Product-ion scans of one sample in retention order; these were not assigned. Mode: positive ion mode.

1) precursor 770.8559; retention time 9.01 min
strong (>30%): 226.9494
medium (5-30%): 109.0836 158.9607 184.8911 197.0022 213.9314 226.9781 242.8568 265.9507 305.1886 341.2039 411.2245 417.2523 493.3122 555.7964 611.3935 675.7939 767.5273

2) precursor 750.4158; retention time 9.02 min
strong (>30%): 709.3775 710.3810 711.3790
medium (5-30%): 387.2099 653.3210 693.3465 694.3521 695.3433 712.3764
weak (<5%): 631.4213 713.3893

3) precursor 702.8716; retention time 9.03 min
strong (>30%): 158.9597 226.9504
medium (5-30%): 113.1283 175.1393 196.1064 250.1408 263.1234 271.1416 327.0625 362.9377 550.1329 565.4714 646.3643 678.8602 699.4149 699.9874 700.4095 700.9829

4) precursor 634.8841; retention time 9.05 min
strong (>30%): 129.9846 158.9625 226.9491
medium (5-30%): 90.9845 113.0563 165.1730 179.1473 213.1227 225.0651 226.8603 274.1920 300.2432 315.2245 362.9291 393.3091 501.4081 515.3152 565.3198

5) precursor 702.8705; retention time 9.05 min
strong (>30%): 158.9615 226.9511
medium (5-30%): 107.9685 120.9829 129.9875 154.8863 162.9449 211.0386 252.8774 283.1663 294.9282 401.9333 443.7619 669.9128 695.6613 699.4736 699.9849 700.4310

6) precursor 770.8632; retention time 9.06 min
strong (>30%): 158.9619 226.9487
medium (5-30%): 109.0731 144.8847 195.8054 197.0062 205.0986 227.9508 265.0349 299.0718 453.2841 453.7801 493.4355 527.7650 679.4772 749.4732 767.7692 768.4974

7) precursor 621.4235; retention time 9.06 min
strong (>30%): 340.3578 621.4149
medium (5-30%): 129.9869 155.0399 170.9397 186.1000 198.9625 216.9246 240.1255 283.1328 298.9182 311.2932 361.1075 400.6534 581.3613 619.3768 619.3854 619.8427

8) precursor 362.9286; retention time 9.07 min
strong (>30%): 146.0877 151.0855 158.9630 173.0307 176.1419 191.1711 198.1284 213.0968 252.0050 254.8281 259.1163 280.1570 288.1690 318.2004 319.1811 327.2249 342.2159 361.1421

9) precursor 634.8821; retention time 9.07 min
strong (>30%): 158.9612 226.9477 331.2047
medium (5-30%): 129.9848 240.9554 252.8493 272.2481 292.1324 311.9295 332.0419 363.0396 453.2128 539.3145 551.2264 587.2897 632.4941 632.9347 633.3542

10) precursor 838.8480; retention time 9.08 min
strong (>30%): 226.9507 362.9253 430.9065 836.5881
medium (5-30%): 158.9680 227.9502 228.9610 296.8665 298.0302 306.8845 320.9508 364.9497 387.2229 434.8933 465.3222 467.7986 742.8709 756.5115

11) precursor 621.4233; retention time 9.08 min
strong (>30%): 621.4163
medium (5-30%): 133.0755 144.0715 221.0820 226.9467 270.2026 297.8378 340.3508 362.9182 364.8242 429.2790 537.3195 545.3495 552.3813 577.0366 578.3297 619.3910 619.8625

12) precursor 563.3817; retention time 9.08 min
strong (>30%): 45.9605 76.1069 148.1712 158.9615 186.0921 226.9494 296.7259 300.1264 313.2034 352.3939 377.2186 401.1881 435.4829 561.3805
medium (5-30%): 439.2500 482.3793 517.2651 557.8728

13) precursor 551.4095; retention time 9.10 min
strong (>30%): 219.1160 226.9692 250.8789 300.3480 313.1760 370.2091 510.3187 516.0450 548.8472 549.4210 551.4034
medium (5-30%): 122.1443 280.2077 313.2077 319.2282 451.1866 477.5839 549.3510

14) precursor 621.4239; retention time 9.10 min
strong (>30%): 621.4160
medium (5-30%): 53.0550 145.9606 168.9296 191.0753 226.9572 249.0600 252.8436 252.8848 264.9258 265.9668 341.3521 352.9368 373.1638 467.0080 537.3145 553.4218 619.4210

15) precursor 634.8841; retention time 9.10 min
strong (>30%): 151.1128 158.9669 165.8087 196.1044 218.9775 226.9532 239.9569 241.0990 338.8963 343.7834 348.9026 386.7697 439.2970 455.3521 503.2124 584.8627 594.5148 598.4669

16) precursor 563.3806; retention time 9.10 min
strong (>30%): 158.9592 226.9508 561.3828 563.3741
medium (5-30%): 101.0591 132.0058 219.0865 252.8709 313.2112 331.2128 364.1374 388.8481 485.3709 487.5615 518.3399 529.3001 561.3114 561.6321

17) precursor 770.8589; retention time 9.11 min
strong (>30%): 109.0715 226.9519 403.0491 424.9445 434.7658 592.8271 595.8259
medium (5-30%): 104.8966 108.0780 213.0974 225.7414 265.9636 270.9760 295.1516 342.2720 430.9229 473.0666 640.7973

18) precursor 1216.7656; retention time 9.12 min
strong (>30%): 226.9481 228.9523 252.8434 259.9215 266.9969 299.8752 385.2442 386.8789 430.9019 442.9000 469.9154 543.8408 742.8884 865.7136 879.7549 943.8068 1069.1066 1152.2947

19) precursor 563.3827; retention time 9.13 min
strong (>30%): 135.0901 137.1359 158.9631 214.2318 223.9832 226.1630 227.0829 233.1546 312.8623 349.8546 375.1577 414.2743 448.1346 502.2122 537.6157 545.3085 545.4155 561.3108

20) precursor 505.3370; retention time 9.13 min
strong (>30%): 103.0638 215.1534 505.3305
medium (5-30%): 155.0181 155.0726 184.8942 197.0306 253.1695 260.1365 267.0681 310.2064 317.8211 377.2154 379.2205 396.2644 455.7127 502.4576 503.2848

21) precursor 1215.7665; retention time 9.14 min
strong (>30%): 1215.7505
medium (5-30%): 123.1047 226.9433 265.9629 322.8716 359.0302 402.7957 465.8326 494.9310 551.3938 662.7250 685.4359 741.7310 887.4138 945.3698 1090.8845 1154.8667 1189.2019

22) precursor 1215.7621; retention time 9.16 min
strong (>30%): 128.9134 129.9838 136.9047 226.9438 242.9310 265.9494 405.8573 486.8081 561.3136 653.7781 691.6299 851.1550 860.5005 902.1014 931.2189 1213.7095
medium (5-30%): 285.9967 773.7147

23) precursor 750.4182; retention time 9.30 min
strong (>30%): 187.9266 215.9303 247.2751 449.6771 458.2391 482.8207 602.3814 693.3368 694.3782 701.1694 709.3783 710.3586 710.3693 710.3900 711.3708 712.3487 712.3943 748.8663

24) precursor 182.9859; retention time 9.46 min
strong (>30%): 97.9640 100.9310 101.9495 113.9668 116.9734 118.9362 122.0231 126.9664 168.9189
medium (5-30%): 98.9610

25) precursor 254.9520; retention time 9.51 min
strong (>30%): 106.0676 140.9139 149.9012 164.9099 165.8954 166.8890 167.0073 167.8624 167.9165 168.9244 173.1721 179.8862 179.9289 183.9106 206.8671 213.9228 232.8899 244.7839

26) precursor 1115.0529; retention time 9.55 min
strong (>30%): 194.0334 195.0406 196.0326
medium (5-30%): 152.9875 192.0227 197.0723 204.0229 327.9167 641.6577 815.9670 850.5994 860.0469 883.4888 916.6284 917.6470 931.8466 933.1047 933.9683

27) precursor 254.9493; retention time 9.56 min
strong (>30%): 112.9655 116.9690 131.0741 160.0591 167.9202 168.9197 172.1104 177.9136 180.9530 183.9077 196.1178 201.9245 203.9411 213.9229 217.8592 217.9385 219.9412 240.0211

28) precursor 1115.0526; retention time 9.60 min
strong (>30%): 194.0325 196.0354
medium (5-30%): 93.9067 107.9659 154.0996 158.9603 164.8381 172.9834 175.9568 195.0311 213.9953 385.2665 626.4260 699.5516 830.5225 833.6630 928.6155 945.4312

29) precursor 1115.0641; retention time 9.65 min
strong (>30%): 194.0331 195.0364 196.0334
medium (5-30%): 80.0051 176.0257 193.1162 212.0087 520.5388 705.3079 707.3604 799.7872 837.7726 919.0041 967.6240 1068.9945 1082.5012
weak (<5%): 176.7844

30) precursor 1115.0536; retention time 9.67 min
strong (>30%): 194.0349
medium (5-30%): 90.8785 107.9703 123.9833 158.9732 176.0285 192.0171 196.0286 197.0277 204.0258 570.0872 776.5208 808.6609 825.5872 883.6077 884.7736 889.8843 921.5951

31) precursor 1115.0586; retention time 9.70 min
strong (>30%): 194.0336 196.0273
medium (5-30%): 176.0194 194.1079 195.0130 195.0412 196.1682 198.1104 202.0208 597.8770 645.7182 718.3560 779.6467 816.6216 851.2155 898.9861 932.5339 940.2631

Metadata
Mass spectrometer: maXis
Study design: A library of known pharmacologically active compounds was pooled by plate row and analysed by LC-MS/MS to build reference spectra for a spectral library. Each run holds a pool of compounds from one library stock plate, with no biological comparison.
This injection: extract: methanol; dose: 10 µM; run type: standard
Data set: NIH Pharmacologically Active Library
